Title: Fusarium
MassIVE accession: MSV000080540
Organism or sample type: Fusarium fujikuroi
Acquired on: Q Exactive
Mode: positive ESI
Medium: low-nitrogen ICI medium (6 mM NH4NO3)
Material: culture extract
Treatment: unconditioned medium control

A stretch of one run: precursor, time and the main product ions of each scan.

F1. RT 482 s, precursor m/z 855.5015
TOP [over 60%] | 353.2477 414.1913
HIGH [25 to 60%] | 371.2580 325.1439 389.2693 342.1718
MID [5 to 25%] | 396.1830 354.2510 335.2375 382.1637 415.1926 293.1173 265.1230 364.1550 372.2616 245.1540 491.1799 371.1855 354.1709 471.1673 390.2727 213.1292 400.1774 311.1269 217.0496 271.1690 310.1437 243.1385

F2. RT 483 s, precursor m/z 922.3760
TOP [over 60%] | 491.1808 454.1834
HIGH [25 to 60%] | 452.1680 455.1976 492.1842
MID [5 to 25%] | 436.1730 236.0530 493.1799 453.1712 456.2068 437.1718
LOW [up to 5%] | 267.1365 218.0431 241.1218 560.3588 237.0589

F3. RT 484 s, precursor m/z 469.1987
TOP [over 60%] | 227.0835
HIGH [25 to 60%] | 135.0809
MID [5 to 25%] | 229.0804 228.0869 173.0964
LOW [up to 5%] | 283.1538 136.0840 175.1234

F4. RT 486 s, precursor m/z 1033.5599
TOP [over 60%] | 560.3558
HIGH [25 to 60%] | 561.3593 436.1729
MID [5 to 25%] | 562.3620 437.1767
LOW [up to 5%] | 484.3447 520.3636 466.3321

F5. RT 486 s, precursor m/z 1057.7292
TOP [over 60%] | 520.3636
HIGH [25 to 60%] | 521.3669
MID [5 to 25%] | 466.3321 502.3526 484.3428 540.2201 337.2525 412.2847 503.3565 467.3345 485.3452 130.0870 560.3562 541.2245
LOW [up to 5%] | 319.2416 394.2741 522.3675 338.2574 561.3558 413.2896

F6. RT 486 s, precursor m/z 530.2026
TOP [over 60%] | 314.1292
MID [5 to 25%] | 315.1323 151.0394 175.1235 342.1243 318.1494
LOW [up to 5%] | 100.1128 185.1332 336.1600 117.0552 173.0963 213.1280 528.2177 239.1072 227.0848 337.2516 316.1358 233.0806 189.0881 101.0609 135.0811 346.1442 211.1128 364.1505 213.0665 173.1174

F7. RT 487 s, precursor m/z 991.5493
TOP [over 60%] | 560.3558
HIGH [25 to 60%] | 561.3591
MID [5 to 25%] | 454.1831 452.1681 562.3615
LOW [up to 5%] | 453.1709 455.1870 456.2005

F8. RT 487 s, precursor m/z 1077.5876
TOP [over 60%] | 560.3559 540.2204 484.3423 466.3318
HIGH [25 to 60%] | 520.3633 485.3454 467.3351 337.2529 561.3596 541.2242 502.3525
MID [5 to 25%] | 521.3672 337.0708 338.2558 412.2845 503.3561 130.0869 319.2421 468.3389 486.3482 522.3704 542.2318 413.2885
LOW [up to 5%] | 394.2753 338.0738 320.2455 148.0973 213.1639

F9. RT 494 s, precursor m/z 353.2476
TOP [over 60%] | 105.0706
HIGH [25 to 60%] | 353.2435 271.1696 121.0653 253.1587 335.2372 245.1539 235.1486 317.2275 223.1483
MID [5 to 25%] | 101.0605 308.9008 297.1858 167.1069 211.1121 241.1044 285.1851 194.1188 135.0808 90.0560 267.1379 225.1642 115.0760 239.0531 95.0866 336.1600 145.1017 227.1429

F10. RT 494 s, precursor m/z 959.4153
TOP [over 60%] | 528.2215
HIGH [25 to 60%] | 529.2234
MID [5 to 25%] | 454.1830 236.0530 528.2932 436.1735 364.1363 526.2441 406.1642 267.1358 529.2938 418.1630 455.1881
LOW [up to 5%] | 335.1260 527.2419 115.0367 437.1678 530.2222 388.1498 560.3537 510.2095

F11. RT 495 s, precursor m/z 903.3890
TOP [over 60%] | 236.0531 454.1838
HIGH [25 to 60%] | 455.1871
MID [5 to 25%] | 472.1942 237.0570 218.0427 436.1751 473.1957
LOW [up to 5%] | 241.1199 470.1737 456.1912

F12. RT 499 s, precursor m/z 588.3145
TOP [over 60%] | 470.2877 588.3087
HIGH [25 to 60%] | 471.2911
LOW [up to 5%] | 125.0239 472.2989 452.2765 101.0604 135.0807 227.0848 253.1954 173.0965

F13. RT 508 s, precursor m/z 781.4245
TOP [over 60%] | 454.1835
HIGH [25 to 60%] | 455.1865
MID [5 to 25%] | 236.0530 350.2304 436.1732
LOW [up to 5%] | 437.1583 452.1690 237.0587 352.1514 456.1892 218.0420 453.1715

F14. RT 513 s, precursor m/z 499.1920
TOP [over 60%] | 105.0375 227.0834
MID [5 to 25%] | 135.0808 173.0963 229.0804 228.0868 175.0603
LOW [up to 5%] | 105.0705 165.0913 337.2528 106.0414 117.0550 107.0331 101.0239 77.0065 233.1164 115.0759 273.1144

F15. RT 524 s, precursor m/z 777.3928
TOP [over 60%] | 454.1836
HIGH [25 to 60%] | 346.1992 455.1871
MID [5 to 25%] | 236.0532 290.1002 452.1680 436.1736 437.1590 453.1711 347.2031
LOW [up to 5%] | 456.1923 237.0582 291.1039 438.1625

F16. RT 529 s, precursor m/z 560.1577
TOP [over 60%] | 148.0429 165.0548
HIGH [25 to 60%] | 203.0706 231.0653
MID [5 to 25%] | 277.0707 190.0536 102.0379 118.0325 166.0581 175.0755 130.0504 76.0225 146.0272 204.0739 149.0467 232.0686
LOW [up to 5%] | 259.0605 162.0220 144.0481 130.1596 278.0739 150.0387 233.0809 334.0750 353.1384 131.0166 139.0758

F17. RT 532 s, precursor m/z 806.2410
TOP [over 60%] | 375.0475
MID [5 to 25%] | 454.1838 376.0508 290.0998 455.1876
LOW [up to 5%] | 330.1232

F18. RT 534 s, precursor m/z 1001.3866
TOP [over 60%] | 570.1924
HIGH [25 to 60%] | 454.1835 571.1929 436.1726
MID [5 to 25%] | 418.1625 290.0998 406.1103 335.1259 455.1870 412.2843 267.1351 352.1519 437.1770 419.1674 408.1784 552.1860
LOW [up to 5%] | 157.0107 241.0320 308.0378 337.2528 352.1054

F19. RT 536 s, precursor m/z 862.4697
TOP [over 60%] | 454.1837
HIGH [25 to 60%] | 455.1869
MID [5 to 25%] | 290.1003 336.1604 354.1697
LOW [up to 5%] | 382.1645 436.1727 364.1545 291.1031 267.1351 183.0806 456.1892 335.1250 355.2634

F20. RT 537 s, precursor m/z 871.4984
TOP [over 60%] | 427.1929 409.1825 445.2030
HIGH [25 to 60%] | 463.2136 426.1855 428.1965 410.1855
MID [5 to 25%] | 462.2074 446.2066 444.1956 438.1846 437.1768 464.2175 408.1762 436.1736 412.2845 871.5036 439.1875 454.1838 355.2634 481.2247 407.1681 430.2943 455.1893 447.2057 274.1048
LOW [up to 5%] | 853.4913 425.1856

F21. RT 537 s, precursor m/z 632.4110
TOP [over 60%] | 355.2632
HIGH [25 to 60%] | 465.2525 356.2665 447.2417
MID [5 to 25%] | 466.2558 373.2739 544.3243 448.2444 337.2520 245.1531
LOW [up to 5%] | 357.2697 429.2311 319.2419 545.3252 374.2762 483.2639 213.1644 467.2564 159.1162 225.1467

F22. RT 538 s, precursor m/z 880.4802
TOP [over 60%] | 472.1945
HIGH [25 to 60%] | 473.1979
MID [5 to 25%] | 454.1837 226.0323
LOW [up to 5%] | 455.1876 474.2001 269.1509 355.2635 314.1291

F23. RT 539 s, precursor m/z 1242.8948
TOP [over 60%] | 355.2633 373.2739
MID [5 to 25%] | 356.2667 374.2773 426.3211
LOW [up to 5%] | 391.2845 337.2520

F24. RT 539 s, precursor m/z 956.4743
TOP [over 60%] | 436.1730
HIGH [25 to 60%] | 543.2929 437.1763
MID [5 to 25%] | 544.2980 438.1870 526.2422 267.1357
LOW [up to 5%] | 454.1828 508.2315 274.1052 549.3396

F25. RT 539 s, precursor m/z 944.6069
TOP [over 60%] | 412.2849
HIGH [25 to 60%] | 337.2530 413.2878
MID [5 to 25%] | 355.2633 319.2422 454.1838 335.2374 338.2561 428.2787 436.1726 514.2024 446.2891 227.1435 410.2689 209.1347 76.0404 353.2472 158.0812
LOW [up to 5%] | 320.2458 290.0997 455.1785 500.2993 430.2956 373.2745 213.1640 543.2896 429.2838 281.1754

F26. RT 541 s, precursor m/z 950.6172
TOP [over 60%] | 355.2632
MID [5 to 25%] | 356.2666 373.2737
LOW [up to 5%] | 337.2525 374.2768 489.2840 319.2428

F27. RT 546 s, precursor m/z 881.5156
TOP [over 60%] | 213.1276 265.1223
HIGH [25 to 60%] | 185.1328 241.1223 306.1492 263.1065 336.1601 237.1274 334.1439 318.1495
MID [5 to 25%] | 157.1013 316.1332 354.1701 253.1226 239.1066 364.1544 273.1511 324.1597 283.1340 281.1173 214.1312 288.1388 211.1121 251.1063 185.0967 311.1284 266.1257 346.1433

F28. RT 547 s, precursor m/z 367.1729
TOP [over 60%] | 306.1491 334.1439
MID [5 to 25%] | 307.1571 335.1515 288.1385 264.1100 263.1067 278.1542 263.1426 265.1145 291.1268 245.1325 316.1337 290.1542
LOW [up to 5%] | 308.1653 105.0705 319.1208 183.1172 336.1613 279.1350 264.1414 289.1441 289.1206 140.0345 237.1284 266.1181 198.1043 243.1377

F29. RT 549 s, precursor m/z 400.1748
TOP [over 60%] | 265.1228 213.1277 241.1228 237.1276 281.1174
HIGH [25 to 60%] | 400.1743 253.1217 185.0972 382.1647 263.1062 364.1541 214.1326 209.1321 215.1438 293.1172 185.1328 239.1075 283.1345 306.1490 187.1117 311.1278 336.1587 338.1656
MID [5 to 25%] | 266.1245 211.1117 318.1468 264.1103 354.1686

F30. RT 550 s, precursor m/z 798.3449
TOP [over 60%] | 454.1835 367.1516
MID [5 to 25%] | 455.1868 368.1540 290.1000
LOW [up to 5%] | 267.1360 180.0268 369.1549 436.1729 269.1512 456.1892 300.0848 325.1416 227.1039

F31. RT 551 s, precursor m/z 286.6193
TOP [over 60%] | 202.0755
HIGH [25 to 60%] | 211.0807 275.1117
MID [5 to 25%] | 147.0807 239.0592 193.0699 266.1065 184.0643 119.0860 165.0912 257.0698 221.0486 180.0803
LOW [up to 5%] | 245.1330 203.0774 56.9659 212.0836 129.0388 276.1150 227.1069 188.0777 240.0628 195.0693 148.0838

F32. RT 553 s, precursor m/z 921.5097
TOP [over 60%] | 412.2847 337.2528
HIGH [25 to 60%] | 413.2880 319.2424 213.1277
MID [5 to 25%] | 185.1330 338.2560 227.1433 209.1328 318.1493 241.1223 76.0403 336.1598 158.0814 213.1621 328.1325 245.1538 364.1543 300.1382 320.2451
LOW [up to 5%] | 239.1068 227.1789 199.1489 157.1013 346.1436 159.1171 173.0966 263.1071

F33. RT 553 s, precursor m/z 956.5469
TOP [over 60%] | 412.2847
HIGH [25 to 60%] | 337.2526 413.2880
MID [5 to 25%] | 319.2423 338.2560 436.1730 472.3058 430.2956 526.2418 454.1833
LOW [up to 5%] | 227.1431 209.1328 76.0403 158.0813 406.1624 414.2910 437.1761 320.2453 213.1639

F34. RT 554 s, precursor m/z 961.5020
TOP [over 60%] | 530.3092
HIGH [25 to 60%] | 470.2877 531.3124
MID [5 to 25%] | 471.2911
LOW [up to 5%] | 454.1833 412.2848 532.3153 413.2873 337.2531

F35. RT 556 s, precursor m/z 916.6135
TOP [over 60%] | 412.2850
HIGH [25 to 60%] | 337.2529 413.2888
MID [5 to 25%] | 319.2419 438.1888 338.2572 227.1434 454.1812 209.1325
LOW [up to 5%] | 76.0402 213.1275 414.0993 213.1632 414.2907 320.2462 439.1913

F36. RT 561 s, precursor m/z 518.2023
TOP [over 60%] | 151.0392
MID [5 to 25%] | 235.0603 165.0550 196.0610 185.1328 343.0811 297.0764 152.0432 337.2529 213.1278 245.1542 219.0290
LOW [up to 5%] | 105.0011 249.0755 319.2416 101.0606 207.0658 211.1122 307.0441 135.0813 412.2815 239.1062 336.1595 115.0756 159.1173 325.0714 71.0866 334.1451

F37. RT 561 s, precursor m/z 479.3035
TOP [over 60%] | 436.2851
HIGH [25 to 60%] | 253.1464 479.3034 437.2881 438.2830
MID [5 to 25%] | 217.1702 339.2896 255.1436 335.2369 353.2474 443.3228 254.1496 107.0498
LOW [up to 5%] | 400.3089 105.0705 134.1180 395.0752 261.1966 401.3153 317.2264 218.1740

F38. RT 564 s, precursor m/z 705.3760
TOP [over 60%] | 398.1625
MID [5 to 25%] | 399.1657 326.0904 336.1622 380.1515 396.1446 338.1415 356.1519 310.1464 397.1638 284.0946 353.1645 465.2402 511.2475
LOW [up to 5%] | 352.1573 337.1656 381.1565 336.1257 400.1652 186.0213 311.0856 354.1703 335.1557 333.1383 121.0653 359.1269 378.1307 298.0948

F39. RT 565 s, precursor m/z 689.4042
TOP [over 60%] | 382.1902
MID [5 to 25%] | 364.1796 383.1934 542.3453 400.2007 689.4077 331.1904 543.3489
LOW [up to 5%] | 349.2009 303.1960 365.1832 401.2043 84.0814 384.1962 285.1843 470.2867

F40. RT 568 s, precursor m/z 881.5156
TOP [over 60%] | 414.3004
HIGH [25 to 60%] | 415.3038 339.2685
MID [5 to 25%] | 213.1278 265.1224 321.2581 336.1601 241.1224 185.1328 76.0403 340.2725 215.1798 364.1544 354.1702 382.1647
LOW [up to 5%] | 158.0815 306.1498 237.1278 157.1014 334.1442 135.1173 283.1320 179.1072 318.1498 337.1399 185.0966 239.1074 311.1289

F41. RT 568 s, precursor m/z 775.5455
TOP [over 60%] | 414.3002
HIGH [25 to 60%] | 415.3037 339.2684
MID [5 to 25%] | 321.2579 76.0403 340.2715 215.1797 158.0813
LOW [up to 5%] | 416.3053 229.1591 304.1916 278.1762 201.1640 211.1480 135.1173 322.2614 161.1323 229.1944 149.1326 252.1594 203.1434 217.0496 432.3126 147.1168 318.2068 243.1740 121.1011

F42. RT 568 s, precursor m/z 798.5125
TOP [over 60%] | 414.3002 472.3033
HIGH [25 to 60%] | 415.3035
MID [5 to 25%] | 473.3066 339.2684 348.2147 321.2577 340.2719 76.0403
LOW [up to 5%] | 215.1798 474.3106 158.0810 432.3103 331.1891 416.3062 367.1521 454.2912 278.1749 135.1173 229.1589 304.1927 349.2191 303.1945 322.2616

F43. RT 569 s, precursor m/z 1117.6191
TOP [over 60%] | 668.3051 638.2941
HIGH [25 to 60%] | 594.2819 550.2960 669.3080 461.2161 313.1312 364.2119 507.2221
MID [5 to 25%] | 435.2398 639.2977 508.2297 595.2849 407.1687 536.2230 551.2993 422.1838 493.2199 462.2198 453.2248 637.2886 314.1371 449.2158 480.2225 535.2662 438.2148 445.2198 537.2330

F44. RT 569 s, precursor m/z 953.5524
TOP [over 60%] | 486.2295 504.2403
HIGH [25 to 60%] | 468.2194 506.2415 487.2333
MID [5 to 25%] | 505.2437 485.2233 414.2998 467.2116 469.2232 503.2384 154.0499 488.2295
LOW [up to 5%] | 415.3040 339.2674 321.2571 410.1883 213.1282 484.2320 241.1222 336.1600 502.2423

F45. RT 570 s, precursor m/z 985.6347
TOP [over 60%] | 412.2848 414.3003
HIGH [25 to 60%] | 337.2526 413.2881
MID [5 to 25%] | 319.2426 415.3039 339.2679 338.2562 76.0404 158.0816 227.1434 209.1333 321.2581
LOW [up to 5%] | 320.2488 213.1645 318.3011 535.1900 135.1172 340.2724 227.1792 215.1795 241.1952 185.1327 229.1587 432.3104 223.1473 430.2946 211.1480

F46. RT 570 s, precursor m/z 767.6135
TOP [over 60%] | 318.3005
HIGH [25 to 60%] | 60.0455
MID [5 to 25%] | 300.2899 319.3038 282.2792
LOW [up to 5%] | 135.0809 301.2935 283.2831

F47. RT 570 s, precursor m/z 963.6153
TOP [over 60%] | 318.3007
HIGH [25 to 60%] | 300.2900 282.2793
MID [5 to 25%] | 319.3040 84.0816 301.2935 283.2831
LOW [up to 5%] | 515.1332 270.2794 264.2686 414.2998 252.2683

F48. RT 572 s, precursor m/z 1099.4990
TOP [over 60%] | 638.2950 668.3057 550.2977
HIGH [25 to 60%] | 313.1313 461.2159 364.2120 594.2816 507.2224 508.2296 669.3088 435.2408 407.1686 639.2977 454.1815 536.2220 422.1841
MID [5 to 25%] | 493.2211 449.2159 314.1367 462.2209 595.2845 438.2143 84.0817 480.2255 453.2281 445.2208 551.3040 417.2265

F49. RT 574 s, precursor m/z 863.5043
TOP [over 60%] | 213.1275 414.3002
HIGH [25 to 60%] | 318.1489 185.1329 265.1227 336.1600 241.1224 263.1067 364.1540 328.1331 300.1385 306.1495 239.1069 415.3032 334.1438 346.1443
MID [5 to 25%] | 339.2684 211.1124 237.1274 316.1332 214.1312 319.1580 253.1224 273.1515 378.1711 396.1798 281.1169 382.1639

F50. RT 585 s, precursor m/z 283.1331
TOP [over 60%] | 283.1310 105.0706 135.0809 193.0865 255.1377
HIGH [25 to 60%] | 101.0604 265.1225 71.0865 115.0395 57.0710 237.1273 213.1279 241.1217 73.0657
MID [5 to 25%] | 151.0754 211.0961 81.0708 89.0606 121.1016 86.0972 227.1428 87.0449 185.0959 95.0864 197.1295 83.0862 85.0657 133.1016

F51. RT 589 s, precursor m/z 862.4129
TOP [over 60%] | 354.1700 336.1595
HIGH [25 to 60%] | 211.1121 364.1545 265.1223
MID [5 to 25%] | 306.1495 213.1274 318.1496 396.1802 185.1330 355.1749 334.1450 382.1649 237.1275 241.1223 263.1061 212.1183 346.1440 337.1620 239.1068 365.1393 436.1734 316.1330 183.1174 253.1233 271.1320 288.1377 414.1906
